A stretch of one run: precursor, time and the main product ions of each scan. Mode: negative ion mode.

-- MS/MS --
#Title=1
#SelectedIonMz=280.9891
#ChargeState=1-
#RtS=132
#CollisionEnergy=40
#Product m/z	rel. int.
86.9688	17
87.0075	100
108.9900	5
126.9892	19
127.0016	53
148.9820	14
151.0003	19
152.9813	5
154.9967	4
169.0117	11
170.9918	5
176.9037	19
176.9773	60
190.9933	14
192.9736	4
194.9908	22
209.0059	5
213.0011	53
218.9912	7
220.9705	8
234.9832	28
280.9889	50

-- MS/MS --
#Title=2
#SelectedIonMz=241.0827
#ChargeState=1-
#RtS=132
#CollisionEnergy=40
#Product m/z	rel. int.
117.9371	17
118.9389	17
126.0093	19
150.9163	53
173.0820	35
212.9186	21
218.0076	19
241.0845	100

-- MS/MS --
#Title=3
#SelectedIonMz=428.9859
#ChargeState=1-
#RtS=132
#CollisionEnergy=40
#Product m/z	rel. int.
111.0082	21
170.9893	16
191.0206	12
193.0272	15
198.9837	15
213.0002	22
215.2272	31
215.2529	100
215.7700	11
232.9909	38
236.9967	12
240.9966	13
280.1948	10
300.9764	18
301.0135	20
310.3737	11
338.9961	32
410.9793	21

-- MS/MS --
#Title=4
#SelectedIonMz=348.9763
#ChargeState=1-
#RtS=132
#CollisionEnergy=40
#Product m/z	rel. int.
87.0083	100
126.9902	23
127.0009	24
176.9074	21
176.9798	29
191.0215	31
213.0039	55
218.0153	63
218.0420	78
234.9844	41
244.9095	32
246.9795	24
278.2415	24
280.9912	76
300.9878	46
302.9729	55

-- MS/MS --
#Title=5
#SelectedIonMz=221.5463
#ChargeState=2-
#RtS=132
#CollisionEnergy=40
#Product m/z	rel. int.
71.0129	17
72.9922	13
92.9947	100
113.0007	56
114.5536	11
115.7135	12
132.8449	12
136.7653	12
139.6561	12
150.9474	13
155.0178	13
156.9920	19
164.2484	13
174.9201	18
188.6508	11
190.9992	14
192.9302	26
206.0236	32
215.8338	67
215.8602	48
301.0022	33
330.4005	11

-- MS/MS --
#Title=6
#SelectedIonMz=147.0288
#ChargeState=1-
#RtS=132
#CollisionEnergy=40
#Product m/z	rel. int.
60.4588	76
62.3936	91
72.5317	82
79.0786	76
82.9998	100
87.4835	89
98.1656	88
122.9772	84
135.2272	88

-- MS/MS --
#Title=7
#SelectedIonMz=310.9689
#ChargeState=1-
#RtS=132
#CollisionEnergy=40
#Product m/z	rel. int.
85.0284	14
87.0075	23
111.0077	70
174.9574	5
191.0192	100
204.9774	4
243.0651	5
248.9647	11
300.9821	8
310.9674	13

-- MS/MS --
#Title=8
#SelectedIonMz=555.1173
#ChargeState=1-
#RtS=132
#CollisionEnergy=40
#Product m/z	rel. int.
87.0028	10
87.0082	38
100.9921	9
154.8969	10
212.9837	11
213.0015	50
213.8730	49
213.8994	100
250.1488	12
301.0002	43
426.7219	10
469.0571	12

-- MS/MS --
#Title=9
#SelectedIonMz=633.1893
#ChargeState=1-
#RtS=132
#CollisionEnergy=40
#Product m/z	rel. int.
51.9155	35
98.0743	39
127.0815	38
163.0494	39
299.8700	44
300.9942	100
519.8174	35

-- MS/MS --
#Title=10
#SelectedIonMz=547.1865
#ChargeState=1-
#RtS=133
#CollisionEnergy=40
#Product m/z	rel. int.
151.0607	15
214.7534	100
227.0205	8
250.9239	16
298.7414	7
301.0049	18
354.9370	16
430.9986	9
547.1893	36

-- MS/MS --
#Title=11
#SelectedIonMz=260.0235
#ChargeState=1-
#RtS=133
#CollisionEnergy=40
#Product m/z	rel. int.
55.0718	25
87.0084	26
97.9795	26
112.0115	52
128.0354	100
130.0875	37
180.0677	41
192.0247	72
200.0573	27
214.0056	47
216.8984	75
216.9336	51
217.0395	28
221.1307	27
260.0256	94

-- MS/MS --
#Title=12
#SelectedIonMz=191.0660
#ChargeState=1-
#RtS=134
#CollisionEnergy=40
#Product m/z	rel. int.
57.0334	5
85.0283	22
87.0076	37
111.0076	100
129.0182	7

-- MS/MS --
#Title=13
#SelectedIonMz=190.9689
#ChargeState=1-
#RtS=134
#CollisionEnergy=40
#Product m/z	rel. int.
57.0333	4
85.0283	23
87.0076	39
111.0076	100
129.0182	7

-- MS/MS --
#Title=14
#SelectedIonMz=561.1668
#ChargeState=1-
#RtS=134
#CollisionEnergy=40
#Product m/z	rel. int.
74.9115	8
75.0079	15
85.0287	17
99.0083	15
113.0242	13
131.0352	12
300.9821	14
561.1680	100

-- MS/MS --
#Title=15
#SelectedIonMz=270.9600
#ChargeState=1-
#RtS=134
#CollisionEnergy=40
#Product m/z	rel. int.
78.9584	11
87.0075	91
127.0013	17
128.9193	10
144.9677	19
151.0020	13
166.9485	80
169.0128	17
184.9589	73
193.0607	17
210.9407	15
213.0045	33
216.8970	100
237.2171	10
270.9594	60

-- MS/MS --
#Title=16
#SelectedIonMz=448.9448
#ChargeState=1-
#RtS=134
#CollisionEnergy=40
#Product m/z	rel. int.
86.9694	7
87.0075	42
111.0073	31
127.0010	11
148.9839	17
166.9470	8
173.0090	7
191.0217	14
208.9588	9
218.9915	16
230.9893	19
234.9860	22
237.0006	8
240.9699	63
252.9482	8
282.9845	16
294.2514	6
301.0016	34
314.9663	7
315.0092	13
344.9816	100
386.9977	7

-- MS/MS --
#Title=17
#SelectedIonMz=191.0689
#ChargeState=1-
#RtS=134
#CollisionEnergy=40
#Product m/z	rel. int.
85.0283	21
87.0076	36
111.0076	100
129.0183	7

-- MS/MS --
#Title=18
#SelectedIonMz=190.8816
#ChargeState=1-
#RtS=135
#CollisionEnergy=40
#Product m/z	rel. int.
85.0283	22
87.0075	38
111.0076	100
129.0182	7

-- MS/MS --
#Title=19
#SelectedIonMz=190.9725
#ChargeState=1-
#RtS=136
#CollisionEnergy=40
#Product m/z	rel. int.
57.0334	4
85.0283	22
87.0075	38
111.0076	100
129.0182	7

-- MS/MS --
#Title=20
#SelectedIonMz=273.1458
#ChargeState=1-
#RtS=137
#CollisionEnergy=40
#Product m/z	rel. int.
67.9194	32
68.9258	33
87.0083	100
117.1333	36
136.1602	35
156.9601	37
159.0677	33
168.9469	61
186.9586	90
213.0017	36

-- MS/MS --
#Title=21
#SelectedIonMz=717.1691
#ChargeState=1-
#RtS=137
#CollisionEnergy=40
#Product m/z	rel. int.
51.0610	23
55.9689	24
99.9788	27
218.0194	100
218.0447	56
222.9465	22
231.0496	24
250.2086	24
300.9933	48

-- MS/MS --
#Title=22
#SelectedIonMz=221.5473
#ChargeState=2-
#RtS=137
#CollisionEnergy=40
#Product m/z	rel. int.
59.0130	32
61.5467	18
62.4640	20
62.4671	34
71.0130	26
92.9946	100
101.0239	32
102.4587	17
104.5436	17
113.0011	89
135.1597	17
137.3216	16
150.9481	26
154.4189	18
156.9921	36
174.9200	35
191.0002	24
192.9311	63
194.6994	18
206.0225	26
300.9968	96
341.8120	16

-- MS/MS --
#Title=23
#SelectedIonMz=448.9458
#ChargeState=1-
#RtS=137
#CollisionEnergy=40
#Product m/z	rel. int.
87.0076	44
111.0089	39
127.0018	17
148.9841	25
166.9467	11
190.9948	14
191.0218	15
215.0288	55
215.0552	42
218.9902	14
230.9883	15
234.9852	20
237.0016	13
240.9704	75
282.9833	14
300.9813	19
315.0113	14
344.9809	100
386.9981	16

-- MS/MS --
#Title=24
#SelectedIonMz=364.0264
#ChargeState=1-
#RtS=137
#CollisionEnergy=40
#Product m/z	rel. int.
87.0088	62
150.0188	62
168.8915	20
194.1181	22
208.9243	30
213.0036	30
216.9854	78
217.0119	100
260.0191	81
300.9912	54
340.6962	23
364.0318	61

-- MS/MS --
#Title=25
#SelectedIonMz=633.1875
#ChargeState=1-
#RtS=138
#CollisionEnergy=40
#Product m/z	rel. int.
94.1325	7
124.9710	8
130.1075	8
182.9389	10
182.9621	7
196.2382	8
214.8985	100
300.9932	27
409.8690	8

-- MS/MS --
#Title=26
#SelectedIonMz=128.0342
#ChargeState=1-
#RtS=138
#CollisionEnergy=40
#Product m/z	rel. int.
56.7917	90
62.4194	100
62.4226	79
77.7373	69
80.7354	74
100.2256	62

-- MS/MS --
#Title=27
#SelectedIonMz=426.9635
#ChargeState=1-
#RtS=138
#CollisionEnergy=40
#Product m/z	rel. int.
85.0284	13
87.0076	27
111.0076	83
166.9478	7
173.0098	6
191.0191	100
219.1867	10
234.9804	4
252.9501	6
322.9561	11
323.0036	13
409.0062	4

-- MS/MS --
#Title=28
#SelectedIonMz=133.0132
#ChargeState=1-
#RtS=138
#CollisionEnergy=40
#Product m/z	rel. int.
54.0419	69
58.3489	75
61.0324	75
62.3861	100
76.8091	82

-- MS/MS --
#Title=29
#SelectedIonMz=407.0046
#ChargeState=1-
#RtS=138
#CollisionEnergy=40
#Product m/z	rel. int.
66.0566	14
87.0081	18
111.0088	38
145.0092	25
188.9997	24
191.0213	31
193.0257	31
198.9829	89
212.9991	12
216.9442	93
216.9707	17
216.9792	12
232.9878	100
275.0046	11
300.9975	29
302.9980	42
407.0106	32

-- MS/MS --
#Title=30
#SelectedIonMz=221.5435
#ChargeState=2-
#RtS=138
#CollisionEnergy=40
#Product m/z	rel. int.
59.0132	19
67.0185	13
87.6513	13
92.9946	85
106.4780	14
113.0022	62
125.8753	17
129.0395	15
138.5762	15
150.9487	17
156.9917	14
174.9199	30
176.9993	18
190.7018	13
192.9305	39
206.0241	27
212.9829	17
217.5404	100
262.2103	16
300.9860	30

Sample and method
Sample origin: Triticum aestivum
Mass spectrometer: Thermo Q Exactive HF-X Orbitrap
Extract: 80% methanol
Material: grain
Strain: Zhoumai 22
Method: negative polarity, C18
This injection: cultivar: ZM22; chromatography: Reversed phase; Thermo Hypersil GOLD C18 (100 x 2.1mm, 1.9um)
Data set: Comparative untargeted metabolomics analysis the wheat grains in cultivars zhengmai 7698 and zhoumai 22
